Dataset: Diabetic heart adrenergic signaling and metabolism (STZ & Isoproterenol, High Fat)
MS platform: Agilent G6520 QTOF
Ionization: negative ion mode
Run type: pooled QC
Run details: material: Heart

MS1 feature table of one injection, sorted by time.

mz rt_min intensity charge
229.184 3.77 3.4e3 -
922.460 3.77 2.5e3 1
361.293 3.77 2.3e3 1
177.155 3.77 1.9e3 -
349.200 3.77 1.9e3 -
401.150 3.77 9.6e2 -
513.323 3.77 8.7e2 -
510.294 3.79 3.9e3 -
219.127 3.79 1.7e3 -
318.238 3.79 1.3e3 -
829.515 3.79 1.2e3 -
540.265 3.79 1.1e3 -
987.567 3.79 1.1e3 -
157.112 3.79 1.1e3 -
163.139 3.79 1.1e3 -
655.446 3.79 9.8e2 -
403.158 3.79 9.2e2 -
351.215 3.79 9.2e2 -
170.071 3.79 9.0e2 -
387.306 3.79 8.7e2 -
680.448 3.79 8.5e2 -
146.073 3.79 8.3e2 -
804.504 3.79 8.2e2 -
257.215 3.81 1.9e3 -
772.486 3.81 1.2e3 -
681.460 3.81 1.0e3 -
388.199 3.81 9.6e2 -
959.615 3.82 1.6e3 1
653.432 3.82 1.4e3 -
295.127 3.82 9.2e2 -
319.248 3.84 4.0e3 -
539.257 3.84 2.6e3 -
389.207 3.84 1.2e3 -
219.033 3.84 8.8e2 -
789.512 3.86 9.3e2 -
423.231 3.86 8.2e2 -
631.447 3.87 1.9e3 1
629.431 3.87 1.3e3 1
289.054 3.87 1.3e3 -
845.503 3.87 1.0e3 -
